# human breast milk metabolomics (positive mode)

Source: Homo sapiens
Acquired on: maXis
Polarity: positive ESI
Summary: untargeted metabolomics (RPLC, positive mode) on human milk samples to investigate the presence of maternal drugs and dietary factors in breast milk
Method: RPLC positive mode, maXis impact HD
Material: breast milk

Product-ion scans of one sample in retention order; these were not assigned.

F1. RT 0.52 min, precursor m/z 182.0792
79.0529 45
93.0576 63
94.0655 444
95.0624 38
95.0901 54
95.9703 45
97.0521 45
98.9857 92
106.0669 230
113.9634 42
120.0437 40
122.0601 505
123.0329 41
123.0612 51
125.0012 42
126.0284 70
126.0766 40
138.0950 47
140.0492 73
141.0800 59
148.0398 124
150.0553 999
151.0584 112
164.0563 49
166.0266 43
167.0448 160
168.0668 80
169.0656 41

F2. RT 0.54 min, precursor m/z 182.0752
93.0600 91
94.0649 245
96.0171 90
97.9734 83
98.9690 87
106.0641 80
108.0168 80
111.0560 91
115.9756 72
116.9689 91
120.0112 133
122.0612 398
124.0168 88
124.9996 124
126.0321 185
127.0181 76
130.9702 84
135.0900 88
136.1051 87
140.0429 72
143.0300 76
148.0386 158
150.0554 999
151.0626 75
155.0577 162
163.0184 75
167.0466 248
168.0695 90

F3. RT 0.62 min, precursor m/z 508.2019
45.9016 29
103.0544 32
104.0578 33
120.0812 999
121.0856 231
122.0866 35
127.0397 54
131.0504 113
132.0517 31
139.0357 30
145.0075 40
145.0555 31
149.0622 91
163.0615 41
166.0875 947
167.0894 154
168.0927 31
173.0460 34
182.9694 29
187.9776 32
193.1335 37
246.0191 30
271.9779 29
279.0435 46
292.2035 30
293.0502 29
338.9683 38
365.1104 55

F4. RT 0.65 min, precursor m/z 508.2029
45.9312 39
73.9249 51
97.0815 59
103.0564 50
112.0468 44
119.9631 41
120.0815 789
121.0846 137
121.8991 44
127.0381 44
129.0533 42
131.0523 106
145.0490 67
147.0685 40
149.0614 41
166.0866 999
167.0902 143
182.0668 42
184.0948 44
196.9644 41
213.0354 41
274.1028 43
280.9976 51
300.9047 50
337.2829 41
347.0895 44
365.1068 97
411.8966 44

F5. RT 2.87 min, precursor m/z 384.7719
78.9965 77
81.0727 120
84.0800 88
95.0844 115
100.9705 85
102.0914 999
103.0974 101
123.1157 287
128.1094 158
129.1103 127
141.1132 78
145.0497 409
184.1737 78
194.1461 83
202.1087 465
202.1456 125
204.1089 95
233.9854 85
246.1534 76
284.1867 253
285.1842 99
297.0694 99
303.0920 92
308.0016 88
324.2199 80
325.2238 81
373.2060 84
383.2027 80

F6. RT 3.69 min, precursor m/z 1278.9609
86.0981 107
138.0567 138
168.0629 105
183.1556 142
196.9256 91
204.0915 166
286.1758 221
286.2168 101
366.1369 205
680.8305 107
841.5720 95
858.4000 135
858.9026 105
859.3834 102
859.4324 91
886.3835 88
946.1986 110
1043.5100 130
1103.2041 98
1130.8949 103
1151.1935 90
1171.5365 90
1226.6277 101
1267.6017 153
1271.9794 94
1273.6652 91
1276.6451 107
1278.9705 999

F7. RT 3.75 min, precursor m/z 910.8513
86.0964 158
101.0744 57
103.0587 50
116.0792 46
120.0809 297
129.0674 55
173.0959 55
183.1487 368
184.1538 47
185.1784 43
189.1236 136
191.1174 78
203.0709 48
211.1477 279
212.1467 58
233.1654 289
261.1625 166
286.1769 999
287.1788 177
298.1540 46
310.2074 50
315.1844 43
330.1275 46
365.2081 46
386.2489 50
458.2361 55
812.4028 44
858.3990 48

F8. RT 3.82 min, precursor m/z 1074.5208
158.1419 35
183.1495 109
184.1505 45
189.1245 95
211.1469 176
216.1145 62
244.0916 51
255.0143 37
286.1768 999
287.1805 198
288.1826 73
302.1740 56
385.2457 98
386.2519 42
387.6714 37
401.2386 33
470.2110 35
631.8386 35
645.8107 33
646.8669 39
701.7732 61
751.8571 33
846.3892 34
903.0660 35
904.3594 50
933.0867 38
940.4453 39
978.7976 63

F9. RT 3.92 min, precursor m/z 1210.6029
125.0720 172
127.0617 183
138.0559 533
139.0614 175
168.0673 207
174.0803 164
183.1534 281
211.1456 480
214.9643 172
274.0898 244
286.1761 999
287.1781 230
314.2105 170
353.1973 175
366.1327 488
385.2431 180
397.2318 183
429.2458 170
507.2448 164
534.8162 204
756.8403 300
803.8516 249
824.3089 167
859.8110 170
876.1973 178
915.6371 175
1017.9810 191
1058.5024 178

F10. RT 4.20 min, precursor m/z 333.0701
84.9708 121
98.0061 81
105.0373 77
109.0539 96
131.0919 100
133.0703 77
143.1681 73
149.0607 80
149.9833 103
155.0650 57
162.0051 74
169.0998 97
177.0494 88
181.0151 83
195.0201 66
195.0618 71
197.0519 59
201.0511 97
202.0812 63
202.1114 103
217.0983 88
219.1504 67
228.1667 68
234.1537 61
235.0245 57
285.0729 91
288.1117 70
333.0693 999

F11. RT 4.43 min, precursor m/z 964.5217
101.0693 421
104.0532 330
116.0681 279
120.0813 307
129.1020 258
197.1295 349
226.1192 999
227.1217 483
229.1022 362
229.1563 360
242.1863 334
245.1309 303
328.1719 375
329.1693 300
339.2019 722
341.1447 305
441.2521 284
454.2672 559
455.2730 436
507.2254 506
570.3477 254
656.3724 256
732.3391 354
733.3381 309
794.4367 239
907.9731 233
960.4867 237
964.5175 265

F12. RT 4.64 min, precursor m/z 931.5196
110.0726 274
115.0854 372
120.0808 248
136.0760 474
183.1505 678
185.0911 226
198.1288 440
199.1116 232
211.1440 566
217.1334 402
226.1199 999
227.1197 346
245.1273 582
248.1613 228
261.1203 298
268.1664 500
318.1467 375
324.2281 455
332.1551 236
340.1611 638
340.1836 491
341.1594 264
367.2365 308
410.2387 245
453.2429 325
550.2957 318
578.2969 295
925.9970 245

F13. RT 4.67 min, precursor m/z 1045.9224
86.0944 214
110.0707 225
115.0872 251
136.0754 257
169.0969 374
181.1005 297
183.1501 309
197.1318 347
211.1456 838
226.1197 999
233.1257 208
282.1843 187
298.2135 201
318.1434 233
340.1620 193
354.1751 251
410.2414 496
411.2235 213
422.2370 239
436.2547 217
473.2320 325
550.3090 210
552.3222 204
578.2982 240
578.3290 193
648.4305 196
889.7372 196
1037.5668 224

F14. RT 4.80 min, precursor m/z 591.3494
85.0516 17
91.0534 18
105.0711 53
106.0727 16
117.0720 32
120.0523 16
141.0704 24
149.9511 18
155.0347 18
155.0882 56
179.0849 26
184.0716 26
191.0064 16
191.0853 64
198.1069 17
205.1033 23
218.1090 45
224.2129 17
233.1331 187
234.1378 38
274.9952 17
277.9667 16
278.1902 999
278.2401 20
279.1940 217
279.2492 17
280.2023 24
480.8774 16

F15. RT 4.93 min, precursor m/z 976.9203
87.1001 255
101.0713 200
110.0716 268
120.0799 320
168.0646 268
183.1500 999
197.1274 212
198.1257 235
200.1402 230
211.1443 602
226.1192 720
226.1543 240
227.1228 324
228.1354 200
242.1515 230
243.1434 212
245.1254 253
323.1707 299
327.1646 302
327.2079 268
339.2005 232
354.1774 273
397.2300 259
440.2471 217
441.2556 197
624.3784 206
763.4065 217
862.4813 202

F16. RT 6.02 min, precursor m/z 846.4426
97.0365 35
99.0466 33
107.0825 34
119.0861 999
120.0901 157
129.0526 98
133.0627 56
135.0807 454
136.0849 92
147.0638 149
193.0063 32
263.8988 31
279.1188 49
281.1380 319
281.1715 34
282.1397 83
318.1411 43
325.1319 35
340.1916 33
415.2110 659
415.2976 35
416.2176 178
417.2191 34
437.1946 355
477.1712 32
553.0820 36
573.1430 32
749.7859 42

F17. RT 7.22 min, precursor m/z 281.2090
53.9286 13
69.8849 11
81.0306 17
86.9524 11
91.9186 11
93.0321 13
97.0307 11
105.0680 11
111.0455 11
119.0839 15
121.0287 123
122.0315 25
128.0440 13
149.0239 999
150.0275 199
151.0300 27
152.0300 18
167.0352 30
192.0852 11
198.1101 12
201.0785 10
207.1044 13
219.0435 10
241.7290 12
245.0722 15
257.1420 13

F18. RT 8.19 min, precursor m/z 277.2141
103.0566 171
107.0848 115
114.9504 114
115.0549 89
121.0269 137
121.0632 154
123.0485 77
134.9735 110
134.9989 137
149.0242 999
150.0343 112
154.0812 98
161.1029 98
178.0847 65
180.0825 79
185.0972 64
189.1625 81
191.0843 69
191.8871 62
201.0505 100
205.1070 65
210.8604 90
218.1130 121
219.1820 83
255.0745 71
261.1872 108
275.2802 48

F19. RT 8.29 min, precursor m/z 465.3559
122.1047 135
133.0845 130
133.9804 118
135.0039 133
164.9179 133
169.0159 138
170.9975 145
171.1395 175
172.0909 143
174.9865 160
186.9550 121
194.8675 121
216.0158 177
221.1352 121
223.1113 177
238.9134 113
241.0814 111
258.8992 160
275.1583 135
284.9481 121
286.8774 130
292.8575 111
328.7780 140
353.2385 162
357.2000 155
405.2049 118
418.2529 121
465.3570 999

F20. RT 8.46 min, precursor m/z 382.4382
82.9459 94
116.9756 108
156.9768 79
162.9146 83
177.0069 83
181.0523 59
181.0844 71
184.9731 83
195.0614 79
195.1003 83
214.2536 173
215.2530 105
221.2264 61
222.1321 94
235.8351 68
245.1132 62
249.1882 83
253.0406 85
258.8667 70
332.0475 87
339.2729 100
344.8057 83
347.2980 71
350.7294 85
354.9001 88
365.2920 67
378.1844 73
382.4398 999

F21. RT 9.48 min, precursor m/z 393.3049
116.9765 93
119.0635 98
122.0318 66
131.0532 81
149.0272 999
150.0310 92
150.9586 64
153.0590 71
158.9661 114
167.0380 166
169.0998 73
172.0960 73
184.8938 78
185.8937 72
189.1274 70
199.0324 75
218.1129 73
259.1236 70
263.2937 89
264.2687 75
271.2162 75
293.1066 65
321.1542 67
333.2166 66
349.2407 69
391.2194 81
391.3041 99
393.3058 350

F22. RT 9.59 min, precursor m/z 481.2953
95.0865 101
102.0603 102
123.1240 101
127.0748 84
133.0926 135
139.0777 88
149.1452 88
162.1375 79
168.9404 101
197.0807 79
209.0775 131
232.1818 80
237.0674 82
241.0952 90
253.1566 101
265.1335 80
288.8694 93
293.1277 124
316.2014 82
343.2445 101
365.0337 96
365.1058 88
378.1072 79
412.3243 84
449.3956 96
465.3499 93
479.4604 102
481.2954 999

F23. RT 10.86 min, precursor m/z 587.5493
115.0717 63
148.9888 69
158.9676 93
175.9632 91
184.9806 84
190.0215 72
202.7929 75
205.0980 69
210.1851 65
219.0727 89
219.0962 72
226.9479 77
244.8386 86
261.8521 71
269.0581 77
270.1711 74
281.1342 95
289.1599 70
297.1957 75
299.1350 71
309.2129 84
317.1418 72
343.2230 71
381.1813 65
387.2479 66
396.2339 79
405.2109 75
587.5493 999

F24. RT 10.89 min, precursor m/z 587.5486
102.0740 77
107.9669 57
117.0527 63
117.0936 73
132.9854 64
148.9865 78
158.9613 75
161.0169 70
172.0955 59
180.0263 71
205.9845 51
226.9750 78
242.9204 70
257.1165 61
261.2287 56
273.0904 50
285.1147 52
291.2427 57
315.1842 61
357.1422 73
364.9798 54
365.1030 87
373.2287 61
421.2486 55
527.4683 52
584.4534 51
585.5079 65
587.5477 999

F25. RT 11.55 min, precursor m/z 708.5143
129.0612 48
199.2095 57
291.2361 97
293.1642 46
327.2449 45
346.0150 53
357.2044 49
383.1450 56
439.2051 94
440.2084 76
454.0013 48
485.0048 50
495.2686 755
496.2707 142
497.2786 50
551.3319 999
552.3337 521
553.3345 91
607.3951 775
608.3989 410
608.5258 51
609.4039 105
610.4011 46
661.4408 46
663.4556 697
664.4601 328
665.4602 206
706.4684 85

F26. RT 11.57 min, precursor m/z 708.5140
204.1354 50
205.1079 52
292.2357 56
325.0120 48
363.1680 49
384.1507 50
398.7888 57
407.6901 50
439.2057 219
484.8689 56
491.4304 58
495.2097 51
495.2675 842
496.2717 276
497.2685 71
551.3300 999
552.3320 389
553.3357 82
607.3923 880
608.3937 366
609.4001 79
610.4052 71
663.4556 730
664.4584 390
665.4596 115
666.4579 61
705.9741 50
706.4680 75

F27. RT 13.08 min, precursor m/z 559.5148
136.1229 67
148.9761 57
158.9695 79
169.0416 61
174.0455 49
186.1171 68
188.0012 62
189.9276 66
212.0907 68
217.0816 73
253.0674 53
254.0930 73
255.0698 102
288.1592 63
289.1284 50
310.9093 68
327.1480 64
373.2459 50
423.2154 55
425.2502 55
457.2765 69
467.0539 64
514.4040 56
556.3803 89
557.3339 52
557.4429 91
557.9380 50
559.5156 999

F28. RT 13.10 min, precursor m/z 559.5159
101.0599 50
142.0231 58
148.9859 48
158.9621 38
173.1055 34
178.1713 46
179.0693 51
189.1642 50
193.0139 46
194.0786 35
231.0592 39
241.1258 34
259.0443 45
259.0827 38
288.1559 42
352.2627 36
354.9750 45
360.0619 48
401.3057 45
405.3377 38
427.1219 37
471.1874 34
473.4944 38
514.0167 38
517.9994 43
557.2297 51
557.4261 78
559.5138 999
